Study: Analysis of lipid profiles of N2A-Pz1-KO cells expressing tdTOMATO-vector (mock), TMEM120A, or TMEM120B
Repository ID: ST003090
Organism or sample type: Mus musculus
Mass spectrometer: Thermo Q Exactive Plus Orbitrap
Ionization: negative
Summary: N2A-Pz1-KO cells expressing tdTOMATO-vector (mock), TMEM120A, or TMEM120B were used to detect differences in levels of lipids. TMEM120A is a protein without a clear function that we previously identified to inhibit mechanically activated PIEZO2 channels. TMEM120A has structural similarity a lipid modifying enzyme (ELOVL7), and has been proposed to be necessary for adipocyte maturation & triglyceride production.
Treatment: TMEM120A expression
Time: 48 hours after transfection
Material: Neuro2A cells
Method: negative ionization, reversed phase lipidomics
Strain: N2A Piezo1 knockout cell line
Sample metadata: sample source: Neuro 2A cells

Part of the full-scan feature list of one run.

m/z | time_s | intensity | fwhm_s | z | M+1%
680.648 | 916 | 5.7e4 | 8 | - | -
933.738 | 916 | 3.3e5 | 16 | 1 | 32
592.612 | 916 | 8.1e4 | 22 | - | -
318.905 | 916 | 5.5e4 | 273 | - | -
798.641 | 916 | 5.1e4 | 8 | - | -
723.616 | 917 | 6.2e4 | 11 | - | -
960.764 | 918 | 2.2e5 | 29 | - | -
797.639 | 918 | 1.9e5 | 11 | - | -
1020.767 | 918 | 9.5e4 | 14 | 1 | 69
797.689 | 918 | 5.7e4 | 10 | 1 | 57
309.280 | 918 | 5.3e4 | 43 | - | -
984.768 | 918 | 3.3e5 | 16 | 1 | 61
591.608 | 918 | 1.8e5 | 22 | - | -
935.709 | 918 | 1.2e5 | 15 | 1 | 54
1041.757 | 918 | 5.4e4 | 18 | - | -
961.727 | 919 | 1.3e5 | 15 | - | -
687.571 | 919 | 1.2e5 | 10 | - | -
843.858 | 919 | 1.1e5 | 11 | 1 | 57
773.632 | 919 | 5.6e4 | 9 | - | -
908.692 | 919 | 5.2e4 | 15 | - | -
713.586 | 920 | 1.1e5 | 10 | - | -
1040.754 | 920 | 8.6e4 | 16 | - | -
740.605 | 921 | 1.2e5 | 11 | 1 | 35
799.648 | 921 | 7.5e4 | 10 | 1 | 69
782.727 | 921 | 5.7e4 | 12 | 1 | 66
688.575 | 921 | 5.1e4 | 9 | - | -
714.590 | 921 | 1.3e5 | 9 | - | -
651.604 | 922 | 5.7e4 | 9 | - | -
473.283 | 922 | 4.7e4 | 47 | - | -
479.483 | 922 | 2.0e5 | 11 | 1 | 32
587.502 | 922 | 1.6e5 | 11 | - | -
669.604 | 922 | 1.2e5 | 10 | 1 | 42
709.709 | 922 | 5.0e4 | 12 | - | -
723.725 | 923 | 7.5e4 | 11 | - | -
739.602 | 923 | 4.8e4 | 9 | - | -
541.475 | 923 | 1.4e5 | 10 | - | -
568.495 | 923 | 8.5e4 | 9 | - | -
695.621 | 924 | 1.3e5 | 10 | 1 | 45
257.240 | 924 | 1.2e5 | 5 | - | -
627.536 | 924 | 6.8e4 | 10 | - | -
896.257 | 924 | 6.0e4 | 35 | - | -
915.914 | 924 | 4.8e4 | 10 | 1 | 74
766.622 | 924 | 4.8e4 | 7 | 1 | 53
647.556 | 924 | 4.8e4 | 8 | - | -
531.514 | 924 | 3.4e5 | 11 | 1 | 38
671.575 | 924 | 7.7e4 | 11 | - | -
588.505 | 924 | 6.9e4 | 10 | - | -
543.473 | 924 | 5.2e4 | 9 | - | -
919.759 | 925 | 5.7e4 | 18 | - | -
972.768 | 925 | 4.6e4 | 14 | - | -
617.625 | 925 | 1.7e5 | 13 | - | -
603.608 | 925 | 1.2e5 | 13 | 1 | 41
542.479 | 925 | 4.9e4 | 11 | - | -
944.773 | 926 | 5.2e4 | 17 | - | -
618.628 | 927 | 8.3e4 | 13 | - | -
605.624 | 927 | 2.3e5 | 15 | 1 | 50
426.877 | 927 | 1.2e5 | 347 | - | -
918.756 | 928 | 1.2e5 | 15 | - | -
519.348 | 928 | 9.0e4 | 192 | - | -
680.658 | 929 | 7.0e4 | 10 | - | -
594.963 | 929 | 7.8e4 | 30 | - | -
799.705 | 929 | 5.8e4 | 10 | 1 | 61
751.649 | 930 | 6.4e4 | 12 | - | -
963.743 | 930 | 6.1e4 | 16 | - | -
961.772 | 930 | 1.3e5 | 16 | 1 | 31
816.747 | 930 | 1.2e5 | 10 | 1 | 62
257.240 | 930 | 9.9e4 | 4 | - | -
989.758 | 930 | 7.5e4 | 15 | - | -
519.514 | 930 | 4.9e4 | 11 | - | -
725.631 | 931 | 5.2e4 | 13 | - | -
1068.787 | 931 | 4.6e4 | 16 | 1 | 68
901.717 | 932 | 5.1e4 | 9 | - | -
988.793 | 932 | 1.0e5 | 27 | 1 | 30
716.605 | 932 | 8.0e4 | 10 | - | -
263.035 | 932 | 6.1e4 | 177 | - | -
633.656 | 933 | 1.5e5 | 22 | 1 | 43
257.240 | 933 | 9.5e4 | 5 | - | -
766.732 | 933 | 5.2e4 | 7 | - | -
717.598 | 933 | 4.9e4 | 11 | 1 | 61
1012.798 | 933 | 2.4e5 | 17 | 1 | 72
885.904 | 933 | 7.5e4 | 10 | 1 | 70
715.602 | 934 | 1.8e5 | 10 | - | -
801.663 | 934 | 1.2e5 | 10 | 1 | 59
742.621 | 936 | 1.8e5 | 10 | 1 | 33
827.679 | 936 | 7.6e4 | 9 | 1 | 62
741.617 | 936 | 1.3e5 | 12 | - | -
697.637 | 936 | 9.0e4 | 10 | 1 | 43
768.639 | 937 | 9.8e4 | 10 | 1 | 57
864.699 | 937 | 8.3e4 | 10 | 1 | 34
673.592 | 937 | 7.3e4 | 10 | 1 | 46
791.679 | 938 | 2.1e5 | 11 | 1 | 56
723.652 | 938 | 1.0e5 | 9 | 1 | 47
803.673 | 938 | 7.7e4 | 11 | - | -
863.696 | 939 | 1.2e5 | 10 | - | -
507.514 | 939 | 7.4e4 | 11 | 1 | 40
534.533 | 940 | 3.5e5 | 11 | 1 | 18
820.769 | 941 | 6.6e4 | 10 | - | -
559.546 | 941 | 6.3e4 | 8 | - | -
793.616 | 941 | 6.1e4 | 10 | 1 | 56
1038.813 | 941 | 4.7e4 | 18 | - | -
659.671 | 942 | 1.4e5 | 15 | 1 | 56
263.950 | 942 | 6.5e4 | 98 | - | -
818.763 | 942 | 3.6e5 | 11 | 1 | 63
862.791 | 942 | 5.0e4 | 17 | - | -
753.664 | 943 | 5.7e4 | 14 | - | -
647.671 | 944 | 1.6e5 | 16 | 1 | 52
645.655 | 944 | 7.6e4 | 15 | 1 | 57
1014.814 | 945 | 3.2e5 | 19 | - | -
844.780 | 945 | 1.7e5 | 10 | 1 | 57
662.690 | 945 | 1.7e5 | 13 | - | -
990.769 | 946 | 5.0e4 | 14 | - | -
989.802 | 946 | 4.7e4 | 17 | - | -
661.687 | 946 | 2.9e5 | 15 | - | -
1041.832 | 946 | 2.1e5 | 19 | - | -
775.615 | 946 | 1.1e5 | 58 | 1 | 53
1017.789 | 946 | 7.2e4 | 14 | 1 | 49
927.950 | 946 | 5.1e4 | 12 | - | -
1015.817 | 947 | 2.1e5 | 17 | - | -
829.695 | 949 | 6.9e4 | 9 | 1 | 49
1016.820 | 949 | 7.5e4 | 15 | - | -
794.698 | 950 | 2.4e5 | 11 | - | -
1043.804 | 950 | 4.7e4 | 17 | - | -
663.693 | 950 | 4.6e4 | 15 | - | -
1040.829 | 951 | 3.1e5 | 18 | - | -
675.704 | 951 | 1.2e5 | 23 | 1 | 41
743.633 | 951 | 9.3e4 | 11 | 1 | 48
1066.847 | 951 | 6.1e4 | 17 | 1 | 66
795.702 | 951 | 8.0e4 | 9 | - | -
769.651 | 951 | 5.3e4 | 11 | - | -
770.654 | 952 | 8.8e4 | 10 | 1 | 46
819.710 | 955 | 8.0e4 | 12 | 1 | 57
725.668 | 955 | 7.2e4 | 10 | - | -
1113.600 | 955 | 7.1e4 | 10 | - | -
257.240 | 956 | 1.1e5 | 35 | - | -
561.562 | 957 | 1.4e5 | 11 | 1 | 46
846.796 | 957 | 2.8e5 | 10 | 1 | 61
897.779 | 957 | 8.8e4 | 10 | - | -
938.777 | 958 | 1.1e5 | 12 | 1 | 35
689.720 | 959 | 1.1e5 | 16 | - | -
393.268 | 959 | 5.2e4 | 115 | - | -
872.811 | 960 | 5.7e4 | 9 | - | -
898.783 | 960 | 5.2e4 | 10 | - | -
703.735 | 960 | 1.8e5 | 15 | - | -
937.773 | 961 | 1.7e5 | 13 | - | -
701.719 | 961 | 7.4e4 | 14 | 1 | 50
923.795 | 961 | 9.0e4 | 10 | 1 | 62
1045.819 | 961 | 4.9e4 | 18 | - | -
687.704 | 961 | 4.8e4 | 17 | 1 | 63
446.969 | 961 | 4.8e4 | 88 | - | -
704.738 | 962 | 1.1e5 | 17 | 1 | 28
1044.851 | 963 | 5.3e4 | 19 | - | -
1042.844 | 963 | 2.0e5 | 19 | - | -
690.723 | 963 | 6.0e4 | 15 | - | -
1070.873 | 964 | 6.6e4 | 36 | - | -
717.750 | 964 | 6.6e4 | 28 | - | -
286.039 | 964 | 4.8e4 | 30 | - | -
1043.848 | 965 | 1.3e5 | 18 | - | -
1068.862 | 967 | 2.3e5 | 19 | 1 | 75
821.726 | 967 | 2.1e5 | 10 | 1 | 63
795.711 | 967 | 1.6e5 | 11 | 1 | 60
286.039 | 967 | 5.0e4 | 4 | - | -
1053.888 | 968 | 8.9e4 | 10 | 1 | 75
460.330 | 970 | 6.5e4 | 155 | - | -
847.743 | 971 | 9.4e4 | 10 | 1 | 53
286.039 | 971 | 5.5e4 | 5 | - | -
874.826 | 973 | 7.2e4 | 10 | 1 | 72
925.810 | 975 | 1.8e5 | 10 | 1 | 71
901.766 | 976 | 4.7e4 | 9 | 1 | 54
901.845 | 976 | 5.0e4 | 10 | 1 | 37
941.763 | 976 | 4.8e4 | 11 | - | -
926.857 | 977 | 7.9e4 | 10 | 1 | 65
968.782 | 977 | 5.6e4 | 11 | 1 | 70
951.828 | 978 | 1.5e5 | 11 | - | -
286.039 | 978 | 6.0e4 | 7 | - | -
952.831 | 979 | 9.8e4 | 12 | - | -
746.785 | 979 | 6.9e4 | 19 | - | -
900.842 | 980 | 7.3e4 | 11 | - | -
731.766 | 981 | 7.2e4 | 19 | - | -
286.039 | 983 | 6.4e4 | 5 | - | -
743.765 | 983 | 5.1e4 | 17 | 1 | 52
732.769 | 983 | 4.8e4 | 19 | - | -
745.781 | 984 | 1.1e5 | 19 | - | -
227.202 | 985 | 2.6e5 | 473 | - | -
849.759 | 985 | 3.3e5 | 10 | 1 | 57
1096.893 | 985 | 5.5e4 | 16 | 1 | 63
875.774 | 988 | 1.5e5 | 10 | 1 | 54
624.919 | 990 | 5.6e4 | 420 | - | -
902.857 | 991 | 7.6e4 | 11 | - | -
286.039 | 991 | 6.5e4 | 11 | - | -
621.922 | 991 | 4.8e4 | 120 | - | -
271.228 | 992 | 5.0e4 | 182 | - | -
903.861 | 993 | 5.4e4 | 9 | - | -
277.181 | 993 | 2.2e5 | 454 | - | -
993.837 | 994 | 3.5e5 | 14 | 1 | 74
928.872 | 994 | 2.4e5 | 11 | 1 | 60
953.843 | 994 | 1.4e5 | 11 | 1 | 69
233.103 | 994 | 5.2e4 | 197 | - | -
969.794 | 996 | 4.9e4 | 14 | 1 | 82
996.812 | 996 | 4.8e4 | 12 | 1 | 65
979.858 | 996 | 1.1e5 | 11 | - | -
954.890 | 996 | 9.1e4 | 10 | 1 | 63
980.862 | 999 | 7.4e4 | 11 | - | -
286.039 | 999 | 6.7e4 | 8 | - | -
429.054 | 1000 | 6.2e4 | 13 | - | -
417.322 | 1000 | 8.8e4 | 393 | - | -
787.830 | 1002 | 8.0e4 | 19 | 1 | 64
877.790 | 1005 | 2.3e5 | 11 | - | -
773.814 | 1006 | 5.0e4 | 21 | - | -
292.025 | 1006 | 1.5e5 | 441 | - | -
878.793 | 1006 | 1.4e5 | 12 | 1 | 42
239.129 | 1007 | 8.6e4 | 11 | - | -
903.805 | 1008 | 1.1e5 | 11 | 1 | 64
315.254 | 1009 | 6.5e4 | 255 | - | -
930.888 | 1011 | 1.4e5 | 10 | 1 | 61
956.906 | 1012 | 1.2e5 | 10 | - | -
1021.868 | 1013 | 1.0e5 | 13 | - | -
957.909 | 1014 | 8.6e4 | 10 | 1 | 35
298.156 | 1014 | 7.5e4 | 349 | - | -
429.054 | 1014 | 6.0e4 | 12 | - | -
981.874 | 1015 | 5.6e4 | 9 | - | -
1022.872 | 1016 | 7.2e4 | 15 | - | -
239.129 | 1017 | 9.9e4 | 9 | - | -
429.052 | 1018 | 6.8e4 | 13 | - | -
350.125 | 1020 | 6.8e4 | 380 | - | -
286.039 | 1021 | 7.8e4 | 16 | - | -
829.876 | 1022 | 5.5e4 | 21 | - | -
286.039 | 1024 | 8.3e4 | 5 | - | -
345.084 | 1025 | 5.6e4 | 144 | - | -
623.918 | 1026 | 2.2e5 | 466 | - | -
429.054 | 1026 | 6.6e4 | 14 | - | -
830.846 | 1026 | 5.3e4 | 11 | 1 | 64
623.954 | 1026 | 5.1e4 | 186 | - | -
905.820 | 1027 | 5.6e4 | 11 | 1 | 55
890.869 | 1028 | 4.7e4 | 9 | 1 | 76
286.039 | 1029 | 8.0e4 | 6 | - | -
239.129 | 1029 | 8.7e4 | 13 | - | -
313.165 | 1029 | 5.8e4 | 284 | - | -
429.052 | 1034 | 5.7e4 | 9 | - | -
239.096 | 1034 | 4.7e4 | 5 | - | -
958.921 | 1034 | 5.9e4 | 9 | - | -
479.323 | 1036 | 1.5e5 | 394 | - | -
490.892 | 1039 | 1.3e5 | 410 | - | -
286.039 | 1039 | 9.7e4 | 12 | - | -
239.096 | 1039 | 5.1e4 | 8 | - | -
429.054 | 1043 | 7.3e4 | 9 | - | -
239.096 | 1044 | 5.4e4 | 4 | - | -
239.129 | 1045 | 9.4e4 | 14 | - | -
429.054 | 1045 | 6.2e4 | 3 | - | -
1053.887 | 1045 | 5.3e4 | 10 | 1 | 75
488.895 | 1046 | 1.7e5 | 434 | - | -
283.104 | 1047 | 5.3e4 | 121 | - | -
429.052 | 1047 | 5.7e4 | 10 | - | -
315.093 | 1049 | 9.1e4 | 404 | - | -
368.242 | 1049 | 9.6e4 | 14 | 1 | 26
253.145 | 1049 | 4.7e4 | 30 | - | -
266.052 | 1050 | 2.0e5 | 302 | - | -
919.903 | 1050 | 1.4e5 | 11 | - | -
399.252 | 1051 | 9.9e4 | 23 | 1 | 37
340.210 | 1051 | 8.4e4 | 15 | - | -
341.223 | 1051 | 5.4e4 | 11 | - | -
242.176 | 1052 | 3.9e5 | 278 | - | -
343.124 | 1052 | 1.4e5 | 411 | - | -
894.855 | 1052 | 5.7e4 | 11 | 1 | 67
918.900 | 1052 | 2.2e5 | 11 | - | -
920.906 | 1052 | 5.7e4 | 11 | - | -
858.879 | 1053 | 2.5e5 | 12 | 1 | 63
341.092 | 1053 | 6.9e4 | 349 | - | -
427.283 | 1053 | 9.2e4 | 27 | 1 | 38
243.179 | 1054 | 6.2e4 | 175 | - | -
389.291 | 1054 | 6.1e4 | 240 | 1 | 31
239.096 | 1055 | 6.5e4 | 10 | - | -
921.874 | 1055 | 5.3e4 | 13 | 1 | 63
239.129 | 1056 | 8.5e4 | 7 | - | -
286.039 | 1056 | 8.0e4 | 13 | - | -
429.054 | 1057 | 6.0e4 | 10 | - | -
270.252 | 1059 | 6.2e4 | 265 | - | -
286.039 | 1060 | 9.5e4 | 3 | - | -
486.898 | 1060 | 8.7e4 | 320 | - | -
429.053 | 1060 | 7.1e4 | 5 | - | -
241.056 | 1061 | 4.7e4 | 197 | - | -
239.129 | 1061 | 8.2e4 | 8 | - | -
286.039 | 1062 | 9.7e4 | 8 | 1 | 17
201.113 | 1062 | 5.0e4 | 171 | - | -
243.953 | 1062 | 9.2e4 | 128 | - | -
278.184 | 1064 | 5.0e4 | 143 | - | -
239.096 | 1065 | 6.4e4 | 9 | - | -
228.205 | 1067 | 4.8e4 | 266 | - | -
239.129 | 1068 | 8.5e4 | 8 | - | -
286.039 | 1069 | 9.9e4 | 4 | - | -
257.240 | 1070 | 1.3e5 | 232 | - | -
342.091 | 1071 | 7.1e4 | 395 | - | -
299.202 | 1071 | 5.6e4 | 58 | - | -
239.129 | 1078 | 7.2e4 | 4 | - | -
286.039 | 1081 | 1.1e5 | 4 | - | -
241.217 | 1083 | 2.3e5 | 116 | - | -
239.129 | 1083 | 8.8e4 | 5 | - | -
239.096 | 1083 | 5.6e4 | 18 | - | -
286.039 | 1086 | 9.2e4 | 3 | - | -
429.054 | 1089 | 1.0e5 | 32 | - | -
286.039 | 1090 | 1.0e5 | 3 | - | -
286.039 | 1092 | 1.1e5 | 6 | - | -
467.244 | 1093 | 1.8e5 | 431 | - | -
242.221 | 1095 | 4.7e4 | 199 | - | -
285.271 | 1096 | 1.2e5 | 205 | - | -
200.997 | 1097 | 5.3e4 | 208 | - | -
239.129 | 1098 | 7.7e4 | 7 | - | -
286.039 | 1099 | 1.1e5 | 6 | - | -
429.054 | 1099 | 8.8e4 | 6 | - | -
239.129 | 1101 | 8.4e4 | 8 | - | -
429.054 | 1105 | 9.8e4 | 6 | - | -
239.096 | 1110 | 5.9e4 | 28 | - | -
239.129 | 1111 | 7.4e4 | 11 | 1 | 24
286.039 | 1112 | 1.0e5 | 4 | 1 | 17
286.039 | 1118 | 1.1e5 | 6 | - | -
286.039 | 1122 | 1.1e5 | 5 | - | -
286.039 | 1124 | 1.2e5 | 3 | - | -
286.039 | 1128 | 1.1e5 | 3 | - | -
468.247 | 1128 | 7.0e4 | 339 | - | -
239.129 | 1128 | 7.7e4 | 11 | - | -
239.129 | 1132 | 7.3e4 | 4 | - | -
343.051 | 1133 | 4.8e4 | 64 | - | -
239.129 | 1136 | 6.9e4 | 6 | - | -
315.056 | 1136 | 1.7e5 | 411 | - | -
410.162 | 1140 | 5.0e4 | 79 | - | -
239.129 | 1141 | 7.3e4 | 9 | - | -
286.039 | 1143 | 1.3e5 | 18 | - | -
239.096 | 1145 | 5.1e4 | 19 | - | -
239.129 | 1149 | 7.3e4 | 6 | - | -
239.096 | 1152 | 5.4e4 | 5 | - | -
405.301 | 1152 | 4.9e4 | 176 | 1 | 29
239.129 | 1156 | 6.9e4 | 2 | - | -
239.096 | 1156 | 5.8e4 | 18 | - | -
286.039 | 1156 | 1.2e5 | 7 | - | -
291.989 | 1156 | 6.3e4 | 434 | - | -
217.029 | 1159 | 6.2e4 | 163 | - | -
239.129 | 1160 | 7.8e4 | 12 | - | -
286.039 | 1163 | 1.2e5 | 5 | - | -
286.039 | 1164 | 1.2e5 | 2 | - | -
286.039 | 1166 | 1.2e5 | 3 | - | -
257.015 | 1166 | 4.9e4 | 40 | - | -
338.239 | 1167 | 1.3e5 | 341 | - | -
286.039 | 1172 | 1.2e5 | 5 | - | -
427.972 | 1172 | 7.1e4 | 224 | - | -
239.129 | 1174 | 6.9e4 | 8 | - | -
286.039 | 1175 | 1.4e5 | 7 | - | -
205.037 | 1175 | 5.4e4 | 255 | - | -
393.172 | 1178 | 1.2e5 | 272 | - | -
239.129 | 1178 | 6.7e4 | 3 | - | -
239.096 | 1179 | 5.7e4 | 11 | - | -
239.129 | 1182 | 7.5e4 | 8 | - | -
239.096 | 1186 | 4.7e4 | 6 | - | -
286.039 | 1187 | 1.4e5 | 12 | - | -
239.129 | 1191 | 7.5e4 | 5 | - | -
241.217 | 1191 | 1.7e5 | 3 | - | -
286.039 | 1193 | 1.4e5 | 9 | - | -
405.010 | 1196 | 5.5e4 | 201 | - | -
241.217 | 1200 | 1.7e5 | 17 | - | -
239.129 | 1202 | 7.6e4 | 12 | - | -
286.039 | 1202 | 1.3e5 | 5 | - | -
239.096 | 1202 | 5.4e4 | 18 | - | -
348.054 | 1203 | 6.8e4 | 237 | - | -
239.129 | 1204 | 7.3e4 | 3 | - | -
379.156 | 1205 | 5.6e4 | 232 | - | -
366.271 | 1209 | 1.3e5 | 341 | - | -
241.217 | 1211 | 1.8e5 | 51 | - | -
239.129 | 1213 | 6.6e4 | 7 | - | -
286.039 | 1213 | 1.3e5 | 5 | 1 | 16
426.994 | 1216 | 4.7e4 | 45 | - | -
239.129 | 1217 | 6.4e4 | 3 | - | -
239.096 | 1217 | 5.1e4 | 11 | - | -
421.203 | 1221 | 7.9e4 | 222 | - | -
239.096 | 1222 | 5.6e4 | 3 | - | -
286.039 | 1225 | 1.3e5 | 12 | - | -
347.151 | 1226 | 1.0e5 | 274 | 1 | 20
286.039 | 1229 | 1.3e5 | 4 | - | -
239.129 | 1231 | 7.2e4 | 8 | - | -
239.096 | 1231 | 5.2e4 | 10 | - | -
286.039 | 1233 | 1.3e5 | 8 | - | -
239.129 | 1234 | 6.7e4 | 6 | - | -
257.240 | 1237 | 8.4e4 | 30 | - | -
239.129 | 1241 | 6.1e4 | 4 | - | -
239.096 | 1243 | 5.7e4 | 11 | - | -
286.039 | 1244 | 1.2e5 | 6 | - | -
239.129 | 1245 | 6.3e4 | 4 | - | -
286.039 | 1246 | 1.3e5 | 3 | - | -
239.096 | 1249 | 5.0e4 | 8 | - | -
257.240 | 1250 | 8.4e4 | 31 | - | -
420.242 | 1252 | 5.7e4 | 29 | - | -
487.013 | 1254 | 4.8e4 | 83 | - | -
260.991 | 1256 | 1.3e5 | 268 | - | -
239.129 | 1257 | 6.7e4 | 22 | - | -
286.039 | 1259 | 1.3e5 | 15 | 1 | 16
239.096 | 1260 | 5.3e4 | 5 | - | -
286.039 | 1266 | 1.3e5 | 20 | - | -
347.051 | 1267 | 3.1e5 | 266 | - | -
239.096 | 1268 | 5.1e4 | 15 | - | -
344.092 | 1268 | 8.0e4 | 351 | - | -
239.129 | 1269 | 6.4e4 | 3 | - | -
241.217 | 1270 | 1.6e5 | 30 | - | -
345.969 | 1270 | 7.5e4 | 255 | - | -
